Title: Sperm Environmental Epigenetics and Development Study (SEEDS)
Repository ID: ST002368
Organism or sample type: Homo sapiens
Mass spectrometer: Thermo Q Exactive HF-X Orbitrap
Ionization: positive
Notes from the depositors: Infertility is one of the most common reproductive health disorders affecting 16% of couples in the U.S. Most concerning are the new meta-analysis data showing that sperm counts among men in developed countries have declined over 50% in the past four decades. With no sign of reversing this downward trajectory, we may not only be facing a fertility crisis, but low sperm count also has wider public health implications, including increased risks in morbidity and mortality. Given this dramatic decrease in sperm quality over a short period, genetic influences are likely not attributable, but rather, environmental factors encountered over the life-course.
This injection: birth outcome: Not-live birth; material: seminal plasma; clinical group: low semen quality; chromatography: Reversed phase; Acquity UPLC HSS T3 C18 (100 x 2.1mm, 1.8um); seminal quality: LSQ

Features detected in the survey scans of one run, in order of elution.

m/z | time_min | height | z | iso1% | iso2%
331.1879 | 12.12 | 2.0e7 | - | - | -
273.1848 | 12.12 | 1.0e7 | 1 | 18 | -
291.1954 | 12.12 | 8.9e6 | 1 | 19 | -
433.2562 | 12.12 | 1.9e6 | - | - | -
484.3061 | 12.14 | 2.3e7 | 1 | 31 | -
301.2162 | 12.14 | 2.1e7 | 1 | 21 | -
337.2372 | 12.14 | 2.1e7 | 1 | 22 | -
319.2267 | 12.14 | 1.9e7 | - | - | -
403.2456 | 12.14 | 1.5e7 | - | - | -
446.2903 | 12.14 | 5.3e6 | 1 | 29 | -
363.2529 | 12.14 | 4.3e6 | - | - | -
327.2318 | 12.14 | 3.7e6 | - | - | -
345.2424 | 12.14 | 3.5e6 | - | - | -
850.5111 | 12.14 | 1.6e6 | - | - | -
355.1879 | 12.17 | 2.2e7 | 1 | 20 | -
307.1903 | 12.19 | 3.0e7 | - | - | -
289.2161 | 12.19 | 6.3e6 | - | - | -
189.0911 | 12.19 | 5.9e6 | - | - | -
265.2161 | 12.19 | 5.8e6 | - | - | -
131.0857 | 12.19 | 3.2e6 | - | - | -
129.0700 | 12.19 | 2.5e6 | - | - | -
145.1013 | 12.19 | 2.3e6 | - | - | -
227.1794 | 12.19 | 2.3e6 | - | - | -
151.1119 | 12.19 | 2.2e6 | - | - | -
117.0700 | 12.19 | 2.1e6 | - | - | -
105.0700 | 12.19 | 2.1e6 | - | - | -
147.0806 | 12.19 | 1.6e6 | - | - | -
143.0857 | 12.19 | 1.6e6 | - | - | -
391.1791 | 12.21 | 9.3e6 | - | - | -
271.2055 | 12.21 | 6.0e6 | - | - | -
245.1900 | 12.21 | 4.5e6 | - | - | -
397.1961 | 12.21 | 4.0e6 | - | - | -
257.1899 | 12.21 | 3.7e6 | - | - | -
263.2005 | 12.21 | 3.4e6 | - | - | -
91.0543 | 12.21 | 3.3e6 | - | - | -
201.1274 | 12.21 | 3.0e6 | - | - | -
207.1014 | 12.21 | 2.5e6 | - | - | -
437.1848 | 12.21 | 2.1e6 | - | - | -
161.0962 | 12.21 | 1.8e6 | - | - | -
255.1742 | 12.21 | 1.7e6 | - | - | -
209.1535 | 12.24 | 2.2e6 | - | - | -
482.2903 | 12.26 | 1.0e7 | 1 | 32 | -
155.0296 | 12.26 | 4.7e6 | - | - | -
427.2667 | 12.26 | 2.8e6 | - | - | -
235.1304 | 12.26 | 1.6e6 | - | - | -
255.1565 | 12.29 | 8.8e6 | - | - | -
333.2058 | 12.31 | 2.5e7 | 1 | 24 | -
309.2059 | 12.31 | 1.8e7 | - | - | -
273.1847 | 12.31 | 9.2e6 | - | - | -
291.1954 | 12.31 | 8.8e6 | - | - | -
351.2163 | 12.31 | 8.4e6 | - | - | -
365.2322 | 12.31 | 5.5e6 | - | - | -
297.1848 | 12.34 | 8.9e6 | - | - | -
445.2198 | 12.34 | 1.9e6 | - | - | -
263.0561 | 12.34 | 1.8e6 | - | - | -
348.9899 | 12.36 | 3.4e7 | 1 | 9 | 101
357.2035 | 12.36 | 2.5e7 | 1 | 20 | -
353.2321 | 12.36 | 1.8e7 | - | - | -
317.2111 | 12.36 | 1.6e7 | 1 | 20 | -
352.9840 | 12.36 | 1.1e7 | - | - | -
387.2142 | 12.36 | 8.5e6 | 1 | 22 | -
299.2005 | 12.36 | 6.5e6 | 1 | 19 | -
389.2298 | 12.36 | 4.2e6 | - | - | -
98.9842 | 12.39 | 1.6e7 | - | - | -
329.0050 | 12.39 | 1.5e7 | - | - | -
327.0080 | 12.39 | 1.4e7 | - | - | -
275.2005 | 12.39 | 1.0e7 | 1 | 18 | -
331.0020 | 12.39 | 4.8e6 | - | - | -
131.0105 | 12.39 | 2.9e6 | - | - | -
251.0001 | 12.39 | 2.7e6 | - | - | -
333.2422 | 12.40 | 3.1e7 | - | - | -
315.1954 | 12.40 | 1.9e7 | 1 | 20 | -
291.2317 | 12.40 | 1.7e7 | - | - | -
273.2211 | 12.40 | 1.6e7 | - | - | -
277.2161 | 12.40 | 1.5e7 | 1 | 21 | -
393.1947 | 12.40 | 1.2e7 | - | - | -
265.2161 | 12.40 | 1.1e7 | - | - | -
425.2209 | 12.40 | 1.0e7 | - | - | -
289.2161 | 12.40 | 7.7e6 | - | - | -
399.2124 | 12.40 | 6.2e6 | 1 | 22 | -
91.0543 | 12.40 | 5.7e6 | - | - | -
105.0700 | 12.40 | 4.3e6 | - | - | -
191.1067 | 12.40 | 4.3e6 | - | - | -
131.0857 | 12.40 | 4.0e6 | - | - | -
129.0700 | 12.40 | 2.9e6 | - | - | -
117.0700 | 12.40 | 2.8e6 | - | - | -
185.1326 | 12.40 | 2.7e6 | - | - | -
177.1275 | 12.40 | 2.5e6 | - | - | -
94.0414 | 12.40 | 2.5e6 | - | - | -
145.1013 | 12.40 | 2.4e6 | - | - | -
159.1169 | 12.40 | 2.4e6 | - | - | -
247.2056 | 12.40 | 2.4e6 | - | - | -
439.2003 | 12.40 | 2.4e6 | - | - | -
107.0492 | 12.40 | 2.3e6 | - | - | -
119.0857 | 12.40 | 2.2e6 | - | - | -
95.0856 | 12.40 | 2.2e6 | - | - | -
147.1169 | 12.40 | 2.1e6 | - | - | -
193.1223 | 12.40 | 2.1e6 | - | - | -
121.0649 | 12.40 | 1.9e6 | - | - | -
298.1881 | 12.40 | 1.9e6 | - | - | -
115.0543 | 12.40 | 1.8e6 | - | - | -
209.1169 | 12.40 | 1.8e6 | - | - | -
135.1169 | 12.40 | 1.7e6 | - | - | -
93.0700 | 12.40 | 1.7e6 | - | - | -
107.0856 | 12.40 | 1.6e6 | - | - | -
217.1224 | 12.40 | 1.6e6 | - | - | -
157.1013 | 12.40 | 1.6e6 | - | - | -
128.0621 | 12.40 | 1.6e6 | - | - | -
143.0856 | 12.40 | 1.5e6 | - | - | -
147.0806 | 12.40 | 1.5e6 | - | - | -
405.2260 | 12.42 | 2.5e6 | - | - | -
376.2594 | 12.45 | 2.7e7 | - | - | -
249.1097 | 12.47 | 8.4e6 | - | - | -
263.1253 | 12.47 | 5.7e6 | - | - | -
181.1224 | 12.47 | 2.9e6 | - | - | -
230.2479 | 12.47 | 1.8e6 | - | - | -
303.2317 | 12.49 | 3.3e7 | - | - | -
321.2423 | 12.49 | 1.6e7 | - | - | -
205.1587 | 12.49 | 2.3e6 | - | - | -
259.2055 | 12.49 | 2.2e6 | - | - | -
161.1325 | 12.49 | 1.7e6 | - | - | -
196.0030 | 12.52 | 2.2e7 | - | - | -
163.9767 | 12.52 | 2.1e7 | - | - | -
416.2795 | 12.52 | 2.1e6 | 1 | 27 | -
271.1878 | 12.52 | 1.9e6 | - | - | -
357.2035 | 12.57 | 3.3e7 | 1 | 20 | -
299.2004 | 12.57 | 9.6e6 | - | - | -
317.2111 | 12.57 | 9.0e6 | - | - | -
335.2215 | 12.57 | 8.8e6 | - | - | -
295.2267 | 12.57 | 5.8e6 | 1 | 18 | -
389.2304 | 12.57 | 2.7e6 | 1 | 23 | -
447.2354 | 12.57 | 2.4e6 | - | - | -
219.1380 | 12.57 | 2.0e6 | - | - | -
390.2638 | 12.57 | 2.0e6 | - | - | -
237.1461 | 12.60 | 9.4e6 | - | - | -
244.2635 | 12.65 | 4.4e6 | - | - | -
277.1798 | 12.65 | 3.0e6 | - | - | -
118.1227 | 12.68 | 3.0e7 | - | - | -
151.0053 | 12.68 | 2.2e7 | - | - | -
120.9795 | 12.68 | 2.1e7 | - | - | -
134.1176 | 12.68 | 1.7e7 | - | - | -
353.2298 | 12.68 | 1.6e7 | 1 | 18 | -
134.9966 | 12.68 | 6.5e6 | - | - | -
331.2478 | 12.68 | 2.6e6 | - | - | -
313.2372 | 12.68 | 1.6e6 | - | - | -
249.1825 | 12.70 | 5.3e6 | - | - | -
249.1461 | 12.70 | 1.9e6 | - | - | -
195.1017 | 12.73 | 2.3e7 | - | - | -
167.0704 | 12.73 | 8.1e6 | - | - | -
149.0598 | 12.73 | 2.4e6 | - | - | -
253.1410 | 12.73 | 2.2e6 | - | - | -
141.0911 | 12.75 | 1.3e7 | - | - | -
317.1723 | 12.75 | 9.9e6 | - | - | -
295.1904 | 12.75 | 9.2e6 | - | - | -
355.1879 | 12.75 | 7.7e6 | - | - | -
333.2059 | 12.75 | 4.7e6 | - | - | -
118.1227 | 12.78 | 3.2e7 | - | - | -
151.0054 | 12.78 | 2.3e7 | - | - | -
196.0030 | 12.78 | 2.2e7 | - | - | -
163.9767 | 12.78 | 2.1e7 | - | - | -
182.0237 | 12.78 | 1.5e7 | - | - | -
134.9966 | 12.78 | 6.6e6 | - | - | -
149.9975 | 12.78 | 5.3e6 | - | - | -
144.9810 | 12.78 | 2.3e6 | - | - | -
193.0385 | 12.78 | 2.2e6 | - | - | -
121.0173 | 12.78 | 1.7e6 | - | - | -
103.9781 | 12.78 | 1.7e6 | - | - | -
172.1696 | 12.80 | 1.8e7 | - | - | -
368.1890 | 12.80 | 7.4e6 | - | - | -
209.1537 | 12.80 | 1.8e6 | - | - | -
349.2372 | 12.83 | 8.1e6 | 1 | 21 | -
331.2267 | 12.83 | 4.1e6 | - | - | -
120.9795 | 12.86 | 2.3e7 | - | - | -
244.2635 | 12.86 | 4.8e6 | - | - | -
430.2953 | 12.86 | 4.7e6 | 1 | 29 | -
118.1227 | 12.88 | 3.2e7 | - | - | -
355.1879 | 12.88 | 5.4e6 | - | - | -
315.1954 | 12.88 | 2.2e6 | - | - | -
425.1630 | 12.91 | 1.6e6 | - | - | -
215.1431 | 12.93 | 2.5e7 | - | - | -
359.2191 | 12.93 | 1.8e7 | - | - | -
281.1899 | 12.93 | 1.3e7 | 1 | 25 | -
373.1685 | 12.93 | 1.2e7 | 1 | 19 | -
379.1855 | 12.93 | 6.6e6 | - | - | -
423.1675 | 12.93 | 4.3e6 | - | - | -
159.0806 | 12.93 | 3.8e6 | - | - | -
401.2299 | 12.93 | 3.8e6 | - | - | -
145.0649 | 12.93 | 3.5e6 | - | - | -
271.2055 | 12.93 | 2.7e6 | - | - | -
343.2268 | 12.93 | 1.9e6 | - | - | -
117.0700 | 12.93 | 1.7e6 | - | - | -
405.1948 | 13.01 | 1.4e7 | 1 | 25 | -
354.1952 | 13.01 | 7.6e6 | - | - | -
420.1594 | 13.01 | 4.8e6 | - | - | -
391.1414 | 13.01 | 4.0e6 | - | - | -
389.1409 | 13.01 | 4.0e6 | - | - | -
89.2992 | 13.01 | 3.7e6 | - | - | -
432.3109 | 13.01 | 2.9e6 | 1 | 22 | -
421.1679 | 13.01 | 2.3e6 | - | - | -
129.1275 | 13.01 | 2.3e6 | - | - | -
79.3012 | 13.01 | 2.0e6 | - | - | -
452.1857 | 13.01 | 1.9e6 | - | - | -
393.1366 | 13.01 | 1.7e6 | - | - | -
185.0962 | 13.01 | 1.7e6 | - | - | -
341.2298 | 13.01 | 1.6e6 | - | - | -
391.2454 | 13.03 | 2.7e7 | 1 | 23 | -
389.2298 | 13.05 | 2.7e7 | 1 | 22 | -
349.2373 | 13.05 | 6.5e6 | - | - | -
331.2267 | 13.05 | 3.5e6 | - | - | -
283.1879 | 13.08 | 4.8e6 | - | - | -
251.1617 | 13.08 | 2.6e6 | - | - | -
243.1955 | 13.08 | 1.7e6 | - | - | -
225.1464 | 13.08 | 1.7e6 | - | - | -
239.1617 | 13.10 | 3.5e7 | 1 | 12 | -
333.2423 | 13.10 | 1.8e7 | 1 | 21 | -
275.1616 | 13.10 | 1.3e7 | 1 | 15 | -
375.1842 | 13.10 | 1.0e7 | - | - | -
381.2022 | 13.10 | 8.3e6 | - | - | -
392.2794 | 13.10 | 7.2e6 | - | - | -
199.1693 | 13.10 | 4.7e6 | - | - | -
111.1169 | 13.10 | 4.7e6 | - | - | -
385.1985 | 13.10 | 4.5e6 | 1 | 27 | -
253.1799 | 13.10 | 4.5e6 | - | - | -
403.2455 | 13.10 | 4.4e6 | - | - | -
407.1726 | 13.10 | 2.5e6 | - | - | -
197.1173 | 13.10 | 2.4e6 | - | - | -
173.1326 | 13.10 | 1.9e6 | - | - | -
407.2105 | 13.13 | 1.4e7 | 1 | 21 | -
273.2212 | 13.13 | 1.3e7 | 1 | 20 | -
273.1097 | 13.13 | 1.3e7 | - | - | -
283.2056 | 13.13 | 6.2e6 | - | - | -
149.0234 | 13.13 | 3.6e6 | - | - | -
131.0857 | 13.13 | 2.3e6 | - | - | -
163.0391 | 13.13 | 2.2e6 | - | - | -
181.0496 | 13.13 | 2.1e6 | - | - | -
91.0543 | 13.13 | 2.1e6 | - | - | -
105.0700 | 13.13 | 1.8e6 | - | - | -
291.2318 | 13.15 | 1.8e7 | - | - | -
351.2529 | 13.15 | 1.1e7 | 1 | 20 | -
425.1833 | 13.15 | 6.7e6 | 1 | 17 | 34
423.1833 | 13.15 | 5.7e6 | - | - | -
422.1751 | 13.15 | 5.4e6 | - | - | -
159.1170 | 13.15 | 4.0e6 | - | - | -
387.2141 | 13.15 | 3.4e6 | - | - | -
205.1224 | 13.15 | 3.1e6 | - | - | -
454.2013 | 13.15 | 2.7e6 | - | - | -
203.1431 | 13.15 | 2.1e6 | - | - | -
187.1118 | 13.15 | 1.7e6 | - | - | -
413.2280 | 13.15 | 1.7e6 | - | - | -
333.2059 | 13.17 | 2.6e7 | - | - | -
315.1954 | 13.17 | 1.5e7 | - | - | -
345.2424 | 13.17 | 2.2e6 | - | - | -
363.2528 | 13.17 | 1.5e6 | - | - | -
391.2454 | 13.20 | 1.9e7 | 1 | 21 | -
382.2046 | 13.22 | 5.8e6 | - | - | -
118.1227 | 13.25 | 3.1e7 | - | - | -
120.9795 | 13.25 | 2.2e7 | - | - | -
151.0054 | 13.25 | 2.1e7 | - | - | -
316.2846 | 13.25 | 2.0e6 | - | - | -
296.2196 | 13.27 | 2.9e6 | - | - | -
228.1959 | 13.27 | 2.2e6 | - | - | -
353.2297 | 13.30 | 1.8e7 | 1 | 18 | -
209.1537 | 13.33 | 2.3e6 | - | - | -
311.2191 | 13.35 | 6.5e6 | 1 | 16 | -
355.1878 | 13.38 | 4.1e6 | - | - | -
333.2060 | 13.38 | 3.2e6 | 1 | 17 | -
315.1954 | 13.38 | 1.8e6 | - | - | -
135.1169 | 13.41 | 6.8e6 | - | - | -
153.1275 | 13.41 | 6.3e6 | - | - | -
109.1013 | 13.41 | 2.3e6 | - | - | -
120.9795 | 13.43 | 2.4e7 | - | - | -
357.2034 | 13.43 | 9.7e6 | - | - | -
335.2215 | 13.43 | 4.7e6 | - | - | -
317.2110 | 13.43 | 2.2e6 | - | - | -
387.2164 | 13.48 | 2.0e6 | - | - | -
370.2045 | 13.51 | 1.3e7 | 1 | 19 | -
347.1252 | 13.51 | 4.4e6 | - | - | -
191.1795 | 13.54 | 1.4e7 | - | - | -
209.1900 | 13.54 | 1.0e7 | - | - | -
223.2056 | 13.54 | 9.7e6 | - | - | -
135.1169 | 13.54 | 7.2e6 | - | - | -
153.1275 | 13.54 | 7.0e6 | 1 | 10 | -
383.2192 | 13.56 | 1.1e7 | - | - | -
221.1173 | 13.56 | 5.4e6 | - | - | -
343.2266 | 13.56 | 4.2e6 | - | - | -
325.2161 | 13.56 | 1.8e6 | - | - | -
151.0053 | 13.59 | 2.2e7 | 1 | 3 | -
118.9791 | 13.59 | 2.0e7 | - | - | -
182.0236 | 13.59 | 1.4e7 | - | - | -
163.9876 | 13.59 | 1.4e7 | 1 | 4 | -
241.1774 | 13.59 | 6.0e6 | - | - | -
103.0067 | 13.59 | 4.1e6 | - | - | -
272.2947 | 13.59 | 3.5e6 | - | - | -
135.0330 | 13.59 | 3.3e6 | - | - | -
136.0044 | 13.59 | 3.0e6 | - | - | -
172.9790 | 13.59 | 2.0e6 | - | - | -
209.1537 | 13.59 | 1.8e6 | - | - | -
233.0697 | 13.59 | 1.5e6 | - | - | -
120.9795 | 13.72 | 2.7e7 | - | - | -
151.0053 | 13.72 | 2.3e7 | - | - | -
168.9804 | 13.72 | 2.2e7 | - | - | -
134.1176 | 13.72 | 2.0e7 | - | - | -
182.0236 | 13.72 | 1.5e7 | 1 | 5 | -
181.0384 | 13.72 | 1.1e7 | - | - | -
129.0303 | 13.72 | 9.3e6 | - | - | -
134.9965 | 13.72 | 5.8e6 | - | - | -
177.0071 | 13.72 | 5.6e6 | - | - | -
201.0435 | 13.72 | 4.6e6 | 1 | 8 | -
272.2946 | 13.74 | 2.7e6 | - | - | -
293.2085 | 13.74 | 2.0e6 | - | - | -
331.1879 | 13.77 | 1.5e7 | - | - | -
385.2349 | 13.77 | 1.1e7 | - | - | -
345.2424 | 13.77 | 4.1e6 | - | - | -
277.1798 | 13.80 | 2.2e7 | - | - | -
299.1617 | 13.80 | 1.2e7 | - | - | -
316.2846 | 13.80 | 2.8e6 | - | - | -
161.0962 | 13.80 | 2.6e6 | - | - | -
337.0748 | 13.80 | 1.9e6 | - | - | -
385.2238 | 13.82 | 3.4e6 | - | - | -
235.1693 | 13.85 | 2.3e7 | 1 | 16 | -
257.1511 | 13.85 | 3.1e6 | - | - | -
253.2137 | 13.88 | 6.7e6 | - | - | -
221.1511 | 13.88 | 1.9e6 | - | - | -
360.2201 | 13.90 | 2.0e6 | - | - | -
384.2202 | 13.93 | 2.1e7 | - | - | -
163.9767 | 13.96 | 1.5e7 | 1 | 3 | -
357.2034 | 13.98 | 1.7e6 | - | - | -
301.1409 | 14.01 | 4.0e6 | - | - | -
375.2140 | 14.04 | 1.9e6 | - | - | -
281.1721 | 14.04 | 1.8e6 | - | - | -
120.9794 | 14.06 | 2.9e7 | - | - | -
93.0547 | 14.06 | 1.8e6 | - | - | -
134.1176 | 14.09 | 2.2e7 | - | - | -
118.9791 | 14.09 | 1.9e7 | - | - | -
99.0805 | 14.09 | 1.6e7 | 1 | 6 | -
163.9876 | 14.09 | 1.5e7 | 1 | 4 | -
141.0503 | 14.09 | 4.8e6 | - | - | -
153.9589 | 14.09 | 1.8e6 | - | - | -
134.1176 | 14.19 | 2.2e7 | - | - | -
365.1358 | 14.19 | 8.1e6 | - | - | -
243.1355 | 14.19 | 4.1e6 | - | - | -
163.0754 | 14.19 | 3.3e6 | - | - | -
161.0962 | 14.19 | 2.9e6 | - | - | -
289.1772 | 14.19 | 1.9e6 | - | - | -
255.1929 | 14.22 | 3.2e6 | - | - | -
317.2110 | 14.22 | 2.7e6 | - | - | -
335.2209 | 14.22 | 1.7e6 | - | - | -
339.2505 | 14.25 | 8.1e6 | - | - | -
337.2348 | 14.25 | 3.7e6 | - | - | -
91.0542 | 14.30 | 1.9e6 | - | - | -
149.0233 | 14.32 | 2.9e7 | - | - | -
313.1433 | 14.32 | 2.0e7 | - | - | -
291.1928 | 14.32 | 1.9e6 | - | - | -
163.9876 | 14.35 | 1.6e7 | - | - | -
342.3365 | 14.35 | 5.0e6 | - | - | -
134.9966 | 14.35 | 4.5e6 | - | - | -
291.2292 | 14.35 | 2.8e6 | - | - | -
163.0390 | 14.40 | 2.7e7 | 1 | 9 | -
181.0496 | 14.40 | 2.6e7 | 1 | 9 | -
279.1590 | 14.40 | 2.0e7 | 1 | 18 | -
150.0268 | 14.40 | 3.8e6 | - | - | -
205.0859 | 14.40 | 2.6e6 | - | - | -
386.2357 | 14.40 | 1.6e6 | - | - | -
118.1228 | 14.43 | 3.6e7 | - | - | -
339.1929 | 14.45 | 1.3e7 | - | - | -
219.1744 | 14.51 | 7.7e6 | - | - | -
339.2504 | 14.53 | 1.7e7 | - | - | -
313.2735 | 14.53 | 4.1e6 | - | - | -
293.2085 | 14.53 | 3.2e6 | 1 | 17 | -
118.9791 | 14.56 | 1.7e7 | - | - | -
289.1773 | 14.56 | 2.2e6 | - | - | -
232.1069 | 14.56 | 1.8e6 | - | - | -
120.9794 | 14.64 | 3.1e7 | - | - | -
372.3471 | 14.64 | 4.2e6 | 1 | 25 | -
134.1176 | 14.67 | 2.6e7 | - | - | -
182.0237 | 14.67 | 1.4e7 | - | - | -
132.9584 | 14.67 | 1.1e7 | 1 | 3 | -
133.0347 | 14.67 | 8.0e6 | - | - | -
131.9615 | 14.67 | 3.6e6 | - | - | -
269.2085 | 14.67 | 2.7e6 | - | - | -
149.0107 | 14.67 | 2.1e6 | - | - | -
120.9795 | 14.69 | 3.1e7 | - | - | -
295.2241 | 14.69 | 1.9e6 | - | - | -
118.9792 | 14.77 | 1.8e7 | - | - | -
411.0939 | 14.77 | 3.8e6 | - | - | -
269.2086 | 14.80 | 2.7e6 | - | - | -
315.1929 | 14.82 | 8.5e6 | - | - | -
107.0492 | 14.82 | 3.9e6 | - | - | -
118.9791 | 14.85 | 1.8e7 | - | - | -
129.0303 | 14.85 | 1.1e7 | 1 | 2 | -
313.2348 | 14.85 | 2.0e6 | - | - | -
295.1879 | 14.88 | 2.8e6 | - | - | -
165.0609 | 14.88 | 2.6e6 | - | - | -
344.3159 | 14.88 | 2.5e6 | - | - | -
156.9529 | 14.88 | 1.6e6 | - | - | -
154.9558 | 14.90 | 5.1e6 | - | - | -
370.3679 | 14.90 | 3.5e6 | 1 | 25 | -
151.0054 | 14.96 | 2.3e7 | - | - | -
75.0441 | 15.01 | 1.0e7 | - | - | -
199.1694 | 15.04 | 8.5e6 | - | - | -
